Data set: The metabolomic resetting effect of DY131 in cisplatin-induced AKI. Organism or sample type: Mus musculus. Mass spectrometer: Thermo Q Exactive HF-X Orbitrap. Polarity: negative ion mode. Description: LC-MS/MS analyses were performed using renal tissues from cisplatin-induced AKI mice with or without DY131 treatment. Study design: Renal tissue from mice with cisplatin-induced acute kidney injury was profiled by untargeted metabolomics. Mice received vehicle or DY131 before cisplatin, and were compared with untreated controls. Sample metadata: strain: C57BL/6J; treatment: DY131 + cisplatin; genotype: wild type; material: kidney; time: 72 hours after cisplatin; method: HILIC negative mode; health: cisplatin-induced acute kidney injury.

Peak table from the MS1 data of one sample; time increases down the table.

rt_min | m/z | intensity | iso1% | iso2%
3.36 | 75.008 | 9.0e4 | - | -
3.36 | 116.034 | 8.2e4 | - | -
3.37 | 177.039 | 2.0e5 | - | -
3.37 | 100.028 | 1.5e5 | - | -
3.37 | 86.024 | 8.6e4 | - | -
3.39 | 148.039 | 8.9e4 | - | -
3.40 | 85.028 | 1.3e5 | - | -
3.40 | 206.031 | 6.6e4 | - | -
3.42 | 300.039 | 2.4e5 | - | -
3.42 | 325.184 | 1.1e5 | - | -
3.42 | 160.043 | 6.9e4 | - | -
3.42 | 203.022 | 5.1e4 | - | -
3.42 | 306.058 | 5.1e4 | - | -
3.42 | 187.097 | 3.6e4 | - | -
3.43 | 209.031 | 1.9e5 | - | -
3.43 | 246.044 | 1.4e5 | - | -
3.43 | 239.039 | 1.2e5 | - | -
3.43 | 278.050 | 1.1e5 | - | -
3.43 | 254.015 | 8.3e4 | - | -
3.43 | 167.020 | 7.8e4 | - | -
3.43 | 290.051 | 6.4e4 | - | -
3.43 | 617.272 | 5.7e4 | - | -
3.43 | 164.996 | 5.2e4 | - | -
3.45 | 114.935 | 1.8e5 | - | -
3.45 | 164.057 | 1.6e5 | - | -
3.45 | 789.610 | 1.4e5 | - | -
3.45 | 84.008 | 9.9e4 | - | -
3.45 | 143.107 | 8.8e4 | - | -
3.45 | 233.005 | 7.5e4 | - | -
3.45 | 497.288 | 4.7e4 | - | -
3.46 | 374.175 | 1.8e5 | - | -
3.46 | 102.018 | 1.7e5 | - | -
3.46 | 173.008 | 1.3e5 | - | -
3.46 | 74.024 | 1.2e5 | - | -
3.46 | 218.006 | 9.5e4 | - | -
3.48 | 735.523 | 1.9e5 | 38 | -
3.48 | 327.181 | 1.9e5 | - | -
3.48 | 803.591 | 9.9e4 | - | -
3.48 | 805.606 | 9.8e4 | - | -
3.48 | 765.558 | 9.7e4 | - | -
3.48 | 237.054 | 8.4e4 | - | -
3.48 | 124.039 | 7.5e4 | - | -
3.49 | 747.565 | 1.9e5 | - | -
3.49 | 197.092 | 1.4e5 | - | -
3.49 | 798.576 | 1.1e5 | - | -
3.51 | 138.019 | 1.5e5 | - | -
3.52 | 918.613 | 1.8e5 | - | -
3.52 | 181.050 | 1.2e5 | - | -
3.52 | 842.550 | 1.1e5 | - | -
3.54 | 552.310 | 2.3e5 | - | -
3.54 | 283.987 | 9.1e4 | - | -
3.54 | 256.013 | 7.7e4 | - | -
3.54 | 78.958 | 2.6e4 | - | -
3.55 | 528.309 | 2.1e5 | - | -
3.57 | 199.037 | 1.2e5 | - | -
3.58 | 463.264 | 1.3e5 | 52 | -
3.58 | 179.045 | 1.3e5 | - | -
3.58 | 152.034 | 1.1e5 | - | -
3.58 | 262.093 | 8.7e4 | - | -
3.58 | 462.757 | 7.3e4 | - | -
3.60 | 151.060 | 1.5e5 | - | -
3.60 | 469.099 | 1.0e5 | - | -
3.60 | 114.018 | 8.9e4 | - | -
3.60 | 293.176 | 6.8e4 | - | -
3.60 | 254.139 | 6.1e4 | - | -
3.60 | 233.154 | 3.4e4 | - | -
3.62 | 504.310 | 2.2e5 | - | -
3.62 | 158.909 | 4.1e4 | - | -
3.62 | 241.072 | 3.9e4 | - | -
3.63 | 186.076 | 2.4e5 | - | -
3.63 | 855.502 | 1.5e5 | - | -
3.63 | 161.045 | 1.2e5 | - | -
3.63 | 303.232 | 1.2e5 | - | -
3.65 | 838.561 | 1.3e5 | - | -
3.65 | 596.393 | 1.3e5 | - | -
3.65 | 627.348 | 1.0e5 | - | -
3.65 | 475.264 | 7.7e4 | - | -
3.65 | 608.393 | 6.5e4 | - | -
3.65 | 167.118 | 3.3e4 | - | -
3.66 | 102.026 | 1.4e5 | - | -
3.66 | 461.248 | 1.2e5 | 47 | -
3.66 | 229.155 | 8.2e4 | - | -
3.66 | 923.505 | 5.7e4 | - | -
3.66 | 298.069 | 4.3e4 | - | -
3.66 | 74.023 | 3.6e4 | - | -
3.66 | 236.105 | 3.4e4 | - | -
3.66 | 165.055 | 3.2e4 | - | -
3.68 | 283.264 | 2.0e5 | - | -
3.68 | 621.388 | 1.2e5 | - | -
3.68 | 142.050 | 1.2e5 | - | -
3.68 | 925.520 | 5.3e4 | - | -
3.68 | 199.169 | 4.1e4 | - | -
3.69 | 780.484 | 2.3e5 | - | -
3.69 | 171.102 | 1.1e5 | - | -
3.69 | 169.061 | 6.7e4 | - | -
3.69 | 477.281 | 6.7e4 | - | -
3.69 | 244.082 | 6.1e4 | - | -
3.69 | 179.037 | 5.5e4 | - | -
3.71 | 157.122 | 1.2e5 | - | -
3.71 | 242.139 | 1.1e5 | - | -
3.71 | 309.170 | 9.6e4 | - | -
3.71 | 110.035 | 8.8e4 | - | -
3.72 | 297.243 | 1.1e5 | - | -
3.72 | 194.989 | 3.0e4 | - | -
3.74 | 788.543 | 2.4e5 | 51 | -
3.74 | 530.301 | 1.9e5 | - | -
3.74 | 758.496 | 1.4e5 | 53 | -
3.74 | 177.990 | 1.4e5 | - | -
3.74 | 537.330 | 8.5e4 | - | -
3.74 | 166.050 | 7.6e4 | - | -
3.74 | 325.089 | 7.5e4 | - | -
3.74 | 191.979 | 5.8e4 | - | -
3.75 | 295.227 | 1.1e5 | - | -
3.75 | 95.024 | 9.9e4 | - | -
3.75 | 197.056 | 8.9e4 | - | -
3.75 | 146.027 | 8.7e4 | - | -
3.75 | 206.154 | 6.1e4 | - | -
3.75 | 183.076 | 5.7e4 | - | -
3.75 | 284.267 | 4.4e4 | - | -
3.75 | 326.197 | 3.8e4 | - | -
3.75 | 170.081 | 2.0e4 | - | -
3.78 | 271.227 | 8.5e4 | - | -
3.78 | 233.078 | 4.3e4 | - | -
3.80 | 84.044 | 1.3e5 | - | -
3.80 | 227.201 | 2.3e4 | - | -
3.81 | 269.212 | 3.1e4 | - | -
3.81 | 207.050 | 2.8e4 | - | -
3.81 | 83.024 | 2.2e4 | - | -
3.83 | 112.039 | 2.3e5 | - | -
3.83 | 116.070 | 6.4e4 | - | -
3.84 | 114.001 | 1.1e5 | - | -
3.84 | 132.867 | 4.1e4 | - | -
3.84 | 199.169 | 2.2e4 | - | -
3.86 | 146.965 | 8.8e4 | - | -
3.86 | 254.015 | 7.7e4 | - | -
3.86 | 172.957 | 3.5e4 | - | -
3.86 | 202.025 | 3.2e4 | - | -
3.86 | 228.993 | 3.1e4 | - | -
3.86 | 198.016 | 2.5e4 | - | -
3.86 | 80.964 | 2.3e4 | - | -
3.86 | 253.217 | 2.2e4 | - | -
3.87 | 226.996 | 8.0e4 | - | -
3.87 | 226.012 | 2.9e4 | - | -
3.87 | 219.977 | 1.9e4 | - | -
3.89 | 180.999 | 6.8e4 | - | -
3.89 | 138.952 | 3.1e4 | - | -
3.90 | 103.980 | 6.6e4 | - | -
3.90 | 236.004 | 6.3e4 | - | -
3.90 | 273.128 | 5.8e4 | - | -
3.90 | 243.062 | 2.9e4 | - | -
3.92 | 218.006 | 6.6e4 | - | -
3.93 | 138.019 | 1.5e5 | - | -
3.93 | 199.071 | 7.5e4 | - | -
3.95 | 85.003 | 1.5e5 | - | -
3.95 | 425.062 | 7.7e4 | - | -
3.95 | 127.014 | 6.9e4 | - | -
3.96 | 305.047 | 2.4e5 | - | -
3.96 | 105.978 | 2.2e5 | - | -
3.96 | 92.024 | 2.0e5 | - | -
3.96 | 163.024 | 1.5e5 | - | -
3.96 | 349.077 | 1.4e5 | - | -
3.96 | 126.030 | 1.3e5 | - | -
3.96 | 205.064 | 9.6e4 | - | -
3.98 | 149.968 | 1.1e5 | - | -
3.98 | 116.034 | 7.8e4 | - | -
4.02 | 307.034 | 1.7e5 | - | -
4.02 | 230.996 | 1.3e5 | - | -
4.04 | 293.033 | 1.5e5 | - | -
4.04 | 277.024 | 1.1e5 | - | -
4.07 | 247.013 | 1.5e5 | - | -
4.08 | 140.009 | 6.8e4 | - | -
4.08 | 811.531 | 4.1e4 | - | -
4.10 | 143.107 | 4.6e4 | - | -
4.11 | 283.082 | 1.2e5 | - | -
4.11 | 137.023 | 4.6e4 | - | -
4.11 | 293.176 | 2.7e4 | - | -
4.13 | 145.049 | 1.3e5 | - | -
4.13 | 149.968 | 7.1e4 | - | -
4.13 | 160.060 | 2.8e4 | - | -
4.16 | 99.007 | 9.6e4 | - | -
4.16 | 214.108 | 3.6e4 | - | -
4.16 | 196.047 | 3.4e4 | - | -
4.16 | 159.029 | 3.2e4 | - | -
4.16 | 118.040 | 2.9e4 | - | -
4.16 | 163.024 | 2.7e4 | - | -
4.16 | 93.033 | 1.8e4 | - | -
4.18 | 129.018 | 9.4e4 | - | -
4.18 | 95.024 | 8.9e4 | - | -
4.18 | 130.086 | 7.1e4 | - | -
4.18 | 116.034 | 7.0e4 | - | -
4.18 | 325.089 | 3.5e4 | - | -
4.18 | 202.026 | 3.1e4 | - | -
4.18 | 140.034 | 2.6e4 | - | -
4.19 | 923.505 | 5.5e4 | - | -
4.19 | 142.997 | 4.8e4 | - | -
4.19 | 450.092 | 2.9e4 | - | -
4.19 | 134.893 | 2.9e4 | - | -
4.19 | 925.517 | 2.2e4 | - | -
4.19 | 468.103 | 2.0e4 | - | -
4.19 | 198.017 | 1.5e4 | - | -
4.21 | 133.015 | 1.1e5 | - | -
4.21 | 308.077 | 4.5e4 | - | -
4.21 | 158.117 | 3.4e4 | - | -
4.22 | 451.089 | 1.0e5 | - | -
4.22 | 469.099 | 8.9e4 | - | -
4.22 | 216.124 | 4.0e4 | - | -
4.22 | 250.145 | 3.3e4 | - | -
4.22 | 461.751 | 3.2e4 | - | -
4.22 | 156.066 | 3.1e4 | - | -
4.24 | 102.026 | 9.9e4 | - | -
4.24 | 109.051 | 7.2e4 | - | -
4.24 | 73.028 | 5.9e4 | - | -
4.25 | 261.007 | 1.2e5 | - | -
4.27 | 214.015 | 3.3e4 | - | -
4.27 | 224.051 | 2.2e4 | - | -
4.27 | 228.992 | 2.1e4 | - | -
4.28 | 230.996 | 2.2e5 | - | -
4.28 | 254.015 | 9.4e4 | - | -
4.28 | 290.001 | 4.4e4 | - | -
4.28 | 211.108 | 2.2e4 | - | -
4.28 | 190.036 | 2.0e4 | - | -
4.28 | 149.045 | 1.8e4 | - | -
4.30 | 218.006 | 5.8e4 | - | -
4.30 | 194.045 | 3.2e4 | - | -
4.33 | 568.268 | 9.3e4 | - | -
4.33 | 220.064 | 3.3e4 | - | -
4.33 | 138.952 | 1.9e4 | - | -
4.35 | 129.029 | 2.1e5 | - | -
4.35 | 86.024 | 9.0e4 | - | -
4.35 | 154.036 | 2.2e4 | - | -
4.36 | 242.078 | 2.2e5 | - | -
4.38 | 109.039 | 8.1e4 | - | -
4.38 | 131.034 | 5.7e4 | - | -
4.38 | 146.024 | 4.5e4 | - | -
4.38 | 149.968 | 3.5e4 | - | -
4.38 | 477.245 | 2.4e4 | - | -
4.39 | 113.023 | 6.6e4 | - | -
4.39 | 306.057 | 5.7e4 | - | -
4.39 | 143.107 | 5.7e4 | - | -
4.39 | 199.071 | 5.4e4 | - | -
4.39 | 225.149 | 4.1e4 | - | -
4.39 | 200.092 | 3.7e4 | - | -
4.39 | 140.045 | 2.6e4 | - | -
4.39 | 172.097 | 2.5e4 | - | -
4.41 | 177.033 | 1.5e5 | - | -
4.41 | 153.029 | 1.3e5 | - | -
4.41 | 186.076 | 7.5e4 | - | -
4.41 | 116.070 | 6.3e4 | - | -
4.41 | 319.139 | 5.3e4 | - | -
4.41 | 520.269 | 4.6e4 | - | -
4.41 | 330.167 | 3.9e4 | - | -
4.41 | 253.217 | 3.1e4 | - | -
4.41 | 145.013 | 2.2e4 | - | -
4.41 | 193.994 | 1.8e4 | - | -
4.42 | 96.959 | 1.4e5 | - | -
4.42 | 158.909 | 3.3e4 | - | -
4.42 | 230.103 | 2.5e4 | - | -
4.42 | 265.075 | 1.3e4 | - | -
4.44 | 116.933 | 1.9e5 | - | -
4.44 | 129.018 | 7.6e4 | - | -
4.44 | 617.274 | 4.6e4 | - | -
4.44 | 103.980 | 4.1e4 | - | -
4.44 | 597.303 | 3.6e4 | - | -
4.46 | 94.979 | 9.5e4 | - | -
4.46 | 179.037 | 4.7e4 | - | -
4.46 | 191.978 | 3.6e4 | - | -
4.46 | 293.176 | 2.4e4 | - | -
4.46 | 325.184 | 2.4e4 | - | -
4.46 | 227.139 | 2.4e4 | - | -
4.46 | 297.152 | 2.4e4 | - | -
4.46 | 207.050 | 2.2e4 | - | -
4.46 | 154.036 | 2.1e4 | - | -
4.46 | 307.103 | 1.8e4 | - | -
4.46 | 209.023 | 1.6e4 | - | -
4.46 | 168.102 | 1.5e4 | - | -
4.46 | 288.018 | 1.5e4 | - | -
4.47 | 595.288 | 2.3e5 | 28 | -
4.47 | 522.284 | 1.1e5 | - | -
4.47 | 109.051 | 7.2e4 | - | -
4.47 | 437.267 | 6.5e4 | - | -
4.47 | 193.008 | 1.8e4 | - | -
4.49 | 144.029 | 1.5e5 | - | -
4.49 | 126.019 | 9.7e4 | - | -
4.49 | 110.035 | 8.4e4 | - | -
4.49 | 82.029 | 2.2e4 | - | -
4.49 | 204.052 | 1.7e4 | - | -
4.50 | 206.049 | 1.0e5 | - | -
4.50 | 571.287 | 5.6e4 | - | -
4.50 | 264.073 | 2.6e4 | - | -
4.52 | 86.006 | 7.4e4 | - | -
4.52 | 643.286 | 6.2e4 | - | -
4.52 | 308.077 | 4.6e4 | - | -
4.52 | 150.055 | 3.8e4 | - | -
4.52 | 100.003 | 3.8e4 | - | -
4.52 | 137.035 | 3.1e4 | - | -
4.52 | 194.081 | 1.4e4 | - | -
4.52 | 169.086 | 1.1e4 | - | -
4.53 | 260.077 | 1.5e5 | - | -
4.53 | 402.071 | 2.7e4 | - | -
4.53 | 235.181 | 1.3e4 | - | -
4.55 | 140.034 | 8.5e4 | - | -
4.55 | 176.987 | 4.0e4 | - | -
4.55 | 170.045 | 3.7e4 | - | -
4.55 | 172.957 | 3.2e4 | - | -
4.57 | 166.050 | 5.5e4 | - | -
4.57 | 132.867 | 4.8e4 | - | -
4.57 | 202.025 | 4.5e4 | - | -
4.57 | 197.042 | 2.2e4 | - | -
4.57 | 409.235 | 1.9e4 | - | -
4.57 | 297.243 | 1.8e4 | - | -
4.58 | 218.006 | 7.5e4 | - | -
4.58 | 127.896 | 3.5e4 | - | -
4.58 | 220.082 | 2.7e4 | - | -
4.58 | 242.051 | 2.5e4 | - | -
4.58 | 219.007 | 2.0e4 | - | -
4.58 | 154.050 | 1.6e4 | - | -
4.60 | 256.058 | 1.4e5 | - | -
4.60 | 113.023 | 6.8e4 | - | -
4.60 | 258.056 | 5.0e4 | - | -
4.60 | 215.032 | 3.5e4 | - | -
4.60 | 169.061 | 1.7e4 | - | -
4.61 | 571.287 | 2.4e5 | 27 | -
4.61 | 219.977 | 2.6e4 | - | -
4.61 | 84.008 | 1.2e4 | - | -
4.63 | 222.098 | 6.1e4 | - | -
4.63 | 285.094 | 3.8e4 | - | -
4.63 | 158.081 | 2.9e4 | - | -
4.63 | 374.991 | 2.0e4 | - | -
4.63 | 299.006 | 1.8e4 | - | -
4.63 | 236.970 | 1.3e4 | - | -
4.63 | 248.973 | 1.3e4 | - | -
4.64 | 114.018 | 6.0e4 | - | -
4.66 | 557.308 | 2.8e4 | - | -
4.66 | 284.267 | 2.6e4 | - | -
4.66 | 185.081 | 2.3e4 | - | -
4.66 | 199.169 | 2.1e4 | - | -
4.68 | 203.022 | 5.0e4 | - | -
4.68 | 93.033 | 1.9e4 | - | -
4.68 | 168.102 | 1.6e4 | - | -
4.69 | 134.864 | 3.4e4 | - | -
4.69 | 643.318 | 2.8e4 | - | -
4.69 | 621.333 | 2.3e4 | - | -
4.71 | 227.201 | 2.8e4 | - | -
4.71 | 74.024 | 2.5e4 | - | -
4.72 | 160.060 | 1.5e5 | - | -
4.72 | 322.060 | 8.4e4 | - | -
4.72 | 246.074 | 5.6e4 | - | -
4.72 | 234.975 | 2.8e4 | - | -
4.74 | 185.056 | 8.9e4 | - | -
4.74 | 183.015 | 7.4e4 | - | -
4.74 | 178.050 | 5.8e4 | - | -
4.74 | 324.094 | 5.3e4 | - | -
4.74 | 239.077 | 3.0e4 | - | -
4.74 | 162.055 | 2.9e4 | - | -
4.75 | 78.958 | 1.9e5 | - | -
4.75 | 152.034 | 1.0e5 | - | -
4.75 | 256.236 | 6.1e4 | - | -
4.75 | 145.049 | 3.6e4 | - | -
4.77 | 95.951 | 1.1e5 | - | -
4.77 | 191.019 | 8.3e4 | - | -
4.77 | 110.024 | 6.8e4 | - | -
4.77 | 126.030 | 6.5e4 | - | -
4.77 | 80.964 | 4.3e4 | - | -
4.77 | 187.097 | 4.3e4 | - | -
4.77 | 311.169 | 4.2e4 | - | -
4.78 | 125.899 | 1.1e5 | - | -
4.78 | 318.112 | 7.6e4 | - | -
4.78 | 126.019 | 7.3e4 | - | -
4.78 | 179.037 | 5.1e4 | - | -
4.78 | 100.003 | 4.0e4 | - | -
4.80 | 146.081 | 1.7e5 | - | -
4.80 | 166.050 | 7.0e4 | - | -
4.80 | 309.170 | 6.5e4 | - | -
4.80 | 148.039 | 6.3e4 | - | -
4.81 | 278.088 | 2.4e5 | - | -
4.81 | 124.039 | 9.1e4 | - | -
4.81 | 112.998 | 8.4e4 | - | -
4.81 | 125.034 | 5.0e4 | - | -
4.83 | 288.076 | 2.1e5 | - | -
4.83 | 120.037 | 1.1e5 | - | -
4.83 | 129.679 | 1.1e5 | - | -
4.83 | 130.496 | 9.5e4 | - | -
4.83 | 272.098 | 5.3e4 | - | -
4.84 | 212.090 | 2.2e5 | - | -
4.84 | 398.265 | 1.1e5 | - | -
4.84 | 102.018 | 6.1e4 | - | -
4.84 | 197.092 | 3.6e4 | - | -
4.86 | 208.118 | 2.3e5 | - | -
4.86 | 327.192 | 1.5e5 | - | -
4.86 | 252.145 | 8.3e4 | - | -
4.86 | 233.154 | 3.0e4 | - | -
4.89 | 102.055 | 1.3e5 | - | -
4.89 | 316.116 | 6.7e4 | - | -
4.90 | 116.933 | 1.7e5 | - | -
4.90 | 178.050 | 6.0e4 | - | -
4.90 | 96.008 | 4.5e4 | - | -
4.90 | 78.958 | 3.7e4 | - | -
4.92 | 131.994 | 2.4e5 | - | -
4.92 | 120.011 | 2.2e5 | - | -
4.92 | 190.995 | 6.6e4 | - | -
